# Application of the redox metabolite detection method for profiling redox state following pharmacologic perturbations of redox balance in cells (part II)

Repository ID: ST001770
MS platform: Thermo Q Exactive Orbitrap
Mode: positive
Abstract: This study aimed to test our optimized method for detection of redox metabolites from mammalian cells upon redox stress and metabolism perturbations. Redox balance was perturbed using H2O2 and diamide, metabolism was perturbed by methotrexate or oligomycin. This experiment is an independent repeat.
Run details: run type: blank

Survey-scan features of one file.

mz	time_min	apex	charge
116.070	12.79	3.6e4	-
253.964	12.79	3.5e4	-
102.091	12.79	3.3e4	-
183.138	12.79	3.2e4	-
185.117	12.79	3.1e4	-
121.958	12.79	2.9e4	-
132.065	12.79	2.8e4	-
612.179	12.79	2.0e4	-
259.962	12.82	2.5e4	-
167.034	12.82	2.5e4	-
238.897	12.82	2.4e4	-
73.065	12.82	2.1e4	-
217.106	12.86	2.9e4	-
121.101	12.86	2.4e4	-
275.090	12.89	3.9e4	-
207.174	12.89	3.3e4	-
302.868	12.89	2.7e4	-
222.952	12.89	2.5e4	-
403.304	12.89	2.2e4	-
166.975	12.93	2.3e4	-
130.086	12.93	2.2e4	-
275.175	12.97	3.5e4	-
113.060	12.97	3.4e4	-
157.133	12.97	3.3e4	-
252.122	12.97	3.2e4	-
257.152	12.97	3.0e4	-
280.162	12.97	2.9e4	-
210.196	12.97	2.8e4	-
178.035	12.97	2.7e4	-
444.331	12.97	2.7e4	-
438.378	12.97	2.7e4	-
336.325	12.97	2.6e4	-
157.097	12.97	2.5e4	-
158.081	12.97	2.2e4	-
215.094	12.97	2.1e4	-
90.091	13.00	3.4e4	-
215.157	13.00	2.9e4	-
289.273	13.00	1.8e4	-
122.970	13.04	2.5e4	-
314.146	13.04	2.4e4	-
367.294	13.04	2.4e4	-
177.148	13.08	3.4e4	-
89.060	13.08	3.0e4	-
185.117	13.08	2.7e4	-
84.011	13.08	2.6e4	-
256.175	13.08	2.5e4	-
232.169	13.08	2.4e4	-
312.227	13.08	2.1e4	-
168.123	13.08	1.9e4	-
220.925	13.11	2.7e4	-
686.198	13.11	1.8e4	-
207.174	13.15	3.5e4	-
582.271	13.15	2.5e4	-
758.217	13.15	2.3e4	-
156.138	13.19	3.5e4	-
183.101	13.19	3.2e4	-
336.325	13.19	2.8e4	-
185.153	13.19	2.5e4	-
332.005	13.19	1.9e4	-
226.904	13.22	4.0e4	-
125.096	13.22	3.9e4	-
253.179	13.22	3.7e4	-
181.122	13.22	3.3e4	-
135.080	13.22	3.2e4	-
180.102	13.22	3.1e4	-
276.179	13.22	2.6e4	-
201.159	13.22	2.5e4	-
256.165	13.22	2.4e4	-
179.997	13.22	2.3e4	-
283.174	13.22	2.1e4	-
109.101	13.22	2.0e4	-
170.117	13.26	3.7e4	-
111.117	13.26	3.0e4	-
236.112	13.26	2.9e4	-
612.180	13.26	2.9e4	-
285.181	13.26	2.8e4	-
84.081	13.26	2.5e4	-
79.021	13.26	2.4e4	-
367.294	13.26	2.3e4	-
229.235	13.26	2.3e4	-
297.217	13.26	2.2e4	-
146.212	13.26	1.9e4	-
195.138	13.30	3.2e4	-
166.975	13.30	3.1e4	-
350.898	13.30	2.8e4	-
136.075	13.30	2.7e4	-
364.135	13.30	2.5e4	-
684.200	13.33	3.1e4	-
260.879	13.33	2.7e4	-
102.091	13.37	2.7e4	-
158.081	13.37	2.6e4	-
276.179	13.37	2.5e4	-
193.122	13.37	2.4e4	-
278.877	13.37	2.2e4	-
183.138	13.37	2.2e4	-
186.185	13.37	2.1e4	-
127.075	13.41	3.6e4	-
148.172	13.41	3.4e4	-
184.181	13.41	3.1e4	-
374.856	13.41	2.6e4	-
115.075	13.41	2.6e4	-
121.076	13.41	2.4e4	-
212.143	13.41	2.4e4	-
440.266	13.41	2.3e4	-
163.111	13.41	2.1e4	-
123.091	13.44	3.4e4	-
89.107	13.44	3.2e4	-
197.153	13.44	3.2e4	-
204.087	13.44	2.9e4	-
210.196	13.44	2.8e4	-
280.104	13.44	2.8e4	-
159.149	13.44	2.5e4	-
251.046	13.44	2.4e4	-
170.925	13.44	2.4e4	-
218.955	13.44	2.1e4	-
157.133	13.44	2.1e4	-
178.130	13.44	2.1e4	-
113.060	13.48	3.5e4	-
257.967	13.48	2.7e4	-
259.962	13.48	2.5e4	-
198.123	13.52	2.6e4	-
84.011	13.52	2.5e4	-
256.174	13.52	2.1e4	-
304.174	13.55	3.2e4	-
464.143	13.55	2.7e4	-
240.918	13.55	1.9e4	-
229.198	13.55	1.9e4	-
282.278	13.55	1.9e4	-
224.164	13.59	3.3e4	-
274.943	13.59	3.1e4	-
358.879	13.59	2.9e4	-
227.200	13.59	2.7e4	-
324.216	13.59	2.5e4	-
226.137	13.59	2.3e4	-
436.341	13.59	2.2e4	-
253.964	13.59	2.2e4	-
215.163	13.59	2.2e4	-
415.041	13.59	1.9e4	-
178.035	13.62	3.1e4	-
276.179	13.62	2.9e4	-
332.330	13.62	2.8e4	-
302.868	13.62	2.8e4	-
200.938	13.62	2.4e4	-
200.164	13.66	4.2e4	-
367.294	13.66	3.2e4	-
159.168	13.66	3.2e4	-
318.901	13.66	3.0e4	-
183.138	13.66	2.9e4	-
283.174	13.66	2.7e4	-
215.157	13.66	2.6e4	-
115.075	13.66	2.4e4	-
225.184	13.66	1.9e4	-
198.112	13.70	4.1e4	-
101.060	13.70	3.6e4	-
183.101	13.70	3.4e4	-
280.162	13.70	3.4e4	-
304.175	13.70	3.3e4	-
193.158	13.70	3.2e4	-
204.226	13.70	3.1e4	-
758.218	13.70	3.1e4	-
403.304	13.70	3.0e4	-
256.263	13.70	3.0e4	-
138.055	13.70	2.9e4	-
136.075	13.70	2.9e4	-
157.133	13.70	2.7e4	-
233.174	13.70	2.7e4	-
127.112	13.70	2.4e4	-
440.266	13.70	2.3e4	-
176.923	13.70	2.1e4	-
203.955	13.73	3.8e4	-
344.227	13.73	3.8e4	-
156.102	13.73	2.8e4	-
162.099	13.73	2.1e4	-
576.409	13.77	3.7e4	-
157.122	13.77	3.6e4	-
204.087	13.77	2.6e4	-
177.957	13.77	2.3e4	-
111.117	13.77	2.2e4	-
620.434	13.81	3.1e4	-
212.032	13.81	2.9e4	-
157.086	13.81	2.8e4	-
191.128	13.81	2.7e4	-
273.959	13.81	2.4e4	-
332.004	13.81	2.3e4	-
254.174	13.81	2.2e4	-
314.146	13.81	2.2e4	-
294.205	13.84	2.6e4	-
232.169	13.84	2.1e4	-
226.904	13.88	4.2e4	-
300.644	13.92	2.9e4	-
185.153	13.92	2.7e4	-
421.321	13.92	2.3e4	-
131.085	13.92	2.3e4	-
167.034	13.92	2.1e4	-
142.086	13.95	3.5e4	-
89.060	13.95	3.4e4	-
280.104	13.95	3.2e4	-
438.378	13.95	3.0e4	-
147.171	13.95	2.9e4	-
102.055	13.95	2.8e4	-
236.112	13.95	2.7e4	-
214.180	13.95	2.7e4	-
222.112	13.95	2.7e4	-
257.929	13.95	1.9e4	-
374.061	13.99	3.5e4	-
207.174	13.99	3.2e4	-
135.080	13.99	3.0e4	-
198.123	13.99	2.5e4	-
107.070	13.99	2.4e4	-
116.107	13.99	2.4e4	-
109.101	13.99	2.3e4	-
272.258	13.99	2.1e4	-
282.278	13.99	2.0e4	-
165.054	13.99	1.8e4	-
74.060	14.03	3.8e4	-
132.102	14.03	3.8e4	-
357.282	14.03	3.5e4	-
582.271	14.03	3.2e4	-
121.076	14.03	2.8e4	-
166.975	14.03	2.5e4	-
215.164	14.03	2.3e4	-
146.081	14.03	2.0e4	-
226.158	14.06	4.2e4	-
84.011	14.06	2.8e4	-
476.197	14.06	2.7e4	-
228.122	14.06	2.5e4	-
156.102	14.06	2.4e4	-
254.174	14.06	2.1e4	-
157.097	14.06	1.8e4	-
123.091	14.10	3.2e4	-
212.032	14.10	3.0e4	-
159.065	14.10	2.6e4	-
136.075	14.10	2.4e4	-
223.180	14.10	1.9e4	-
304.936	14.10	1.8e4	-
230.174	14.14	4.0e4	-
373.097	14.14	3.6e4	-
358.879	14.14	3.1e4	-
233.174	14.14	2.3e4	-
416.372	14.14	1.8e4	-
84.044	14.14	1.7e4	-
464.142	14.17	3.4e4	-
204.226	14.17	3.0e4	-
218.955	14.17	2.3e4	-
217.107	14.17	2.3e4	-
362.897	14.17	2.1e4	-
233.189	14.17	1.8e4	-
218.895	14.17	1.7e4	-
277.179	14.21	3.8e4	-
257.967	14.21	3.1e4	-
197.153	14.21	3.1e4	-
256.165	14.21	2.1e4	-
83.060	14.21	1.8e4	-
100.039	14.25	4.0e4	-
184.180	14.25	3.3e4	-
109.101	14.25	2.5e4	-
207.174	14.25	2.5e4	-
160.181	14.25	2.3e4	-
232.169	14.25	2.2e4	-
213.094	14.28	3.9e4	-
257.149	14.28	3.5e4	-
197.016	14.28	3.5e4	-
367.295	14.28	3.4e4	-
174.992	14.28	3.3e4	-
436.341	14.28	3.0e4	-
100.075	14.28	3.0e4	-
132.065	14.28	2.8e4	-
89.107	14.28	2.5e4	-
124.043	14.28	2.5e4	-
177.113	14.32	3.8e4	-
532.383	14.32	3.3e4	-
186.185	14.32	2.6e4	-
185.153	14.32	2.6e4	-
227.200	14.32	2.5e4	-
215.157	14.32	2.3e4	-
225.196	14.35	3.9e4	-
142.086	14.35	2.5e4	-
210.196	14.35	2.5e4	-
195.138	14.35	2.4e4	-
176.923	14.35	2.2e4	-
123.091	14.39	3.3e4	-
181.122	14.39	3.3e4	-
183.101	14.39	3.2e4	-
166.064	14.39	3.2e4	-
144.065	14.39	3.1e4	-
198.123	14.39	3.1e4	-
262.143	14.39	3.0e4	-
139.075	14.39	2.6e4	-
238.143	14.39	2.4e4	-
178.035	14.39	2.4e4	-
179.996	14.39	1.9e4	-
285.180	14.43	3.4e4	-
136.075	14.43	3.0e4	-
233.967	14.43	2.9e4	-
157.133	14.43	2.9e4	-
116.070	14.43	2.9e4	-
229.235	14.43	2.3e4	-
188.128	14.43	2.1e4	-
198.962	14.46	3.3e4	-
488.356	14.46	3.1e4	-
318.901	14.46	2.7e4	-
445.119	14.46	2.7e4	-
214.180	14.46	2.6e4	-
120.023	14.46	2.5e4	-
280.104	14.46	2.5e4	-
159.168	14.46	2.4e4	-
111.055	14.46	2.1e4	-
218.895	14.46	2.1e4	-
211.107	14.46	1.9e4	-
212.084	14.50	4.1e4	-
203.993	14.50	3.8e4	-
193.158	14.50	3.7e4	-
223.063	14.50	3.3e4	-
113.107	14.50	3.2e4	-
259.962	14.50	3.1e4	-
280.162	14.50	3.0e4	-
113.059	14.50	2.6e4	-
276.179	14.50	2.6e4	-
179.063	14.50	2.4e4	-
289.247	14.50	1.9e4	-
225.020	14.54	3.6e4	-
135.080	14.54	3.2e4	-
127.075	14.54	3.1e4	-
582.271	14.54	2.8e4	-
362.897	14.54	2.3e4	-
444.331	14.54	2.2e4	-
283.174	14.54	2.2e4	-
256.175	14.54	2.1e4	-
163.111	14.54	1.9e4	-
170.128	14.54	1.7e4	-
155.118	14.57	3.9e4	-
221.023	14.57	3.5e4	-
212.164	14.57	3.4e4	-
415.210	14.57	2.8e4	-
210.196	14.57	2.6e4	-
344.227	14.57	2.6e4	-
223.096	14.57	2.5e4	-
257.929	14.57	2.5e4	-
221.016	14.57	2.5e4	-
191.127	14.57	2.5e4	-
217.106	14.57	2.4e4	-
198.962	14.61	3.3e4	-
239.931	14.61	3.0e4	-
185.117	14.61	2.9e4	-
176.923	14.61	2.9e4	-
73.065	14.61	2.7e4	-
398.872	14.61	1.9e4	-
374.062	14.65	4.1e4	-
399.249	14.65	3.6e4	-
194.154	14.65	3.0e4	-
147.171	14.65	3.0e4	-
177.957	14.65	2.7e4	-
252.122	14.65	2.4e4	-
158.913	14.65	2.2e4	-
209.164	14.65	2.1e4	-
89.107	14.65	2.0e4	-
256.983	14.65	1.9e4	-
177.148	14.68	3.9e4	-
238.143	14.68	2.6e4	-
359.921	14.68	2.2e4	-
113.059	14.72	3.3e4	-
169.086	14.72	3.1e4	-
576.409	14.72	2.9e4	-
241.190	14.72	2.7e4	-
144.174	14.72	2.7e4	-
182.190	14.72	2.4e4	-
178.130	14.72	2.4e4	-
201.159	14.72	2.3e4	-
235.080	14.72	2.0e4	-
384.402	14.76	3.9e4	-
365.206	14.76	3.6e4	-
260.879	14.76	3.0e4	-
262.143	14.76	2.9e4	-
620.434	14.76	2.7e4	-
186.185	14.76	2.5e4	-
438.378	14.76	2.2e4	-
122.970	14.76	1.8e4	-
263.146	14.79	3.9e4	-
101.060	14.79	3.6e4	-
207.159	14.79	3.4e4	-
128.070	14.79	3.3e4	-
532.383	14.79	3.1e4	-
220.925	14.79	3.1e4	-
445.119	14.79	2.9e4	-
227.200	14.79	2.6e4	-
184.180	14.79	2.6e4	-
102.055	14.79	2.5e4	-
664.459	14.79	2.3e4	-
212.143	14.79	2.0e4	-
168.123	14.79	2.0e4	-
146.172	14.83	3.9e4	-
224.164	14.83	3.5e4	-
357.282	14.83	2.9e4	-
582.271	14.83	2.8e4	-
145.170	14.83	2.7e4	-
115.075	14.83	2.2e4	-
251.046	14.83	2.1e4	-
297.216	14.83	1.9e4	-
304.175	14.87	2.6e4	-
196.967	14.87	2.4e4	-
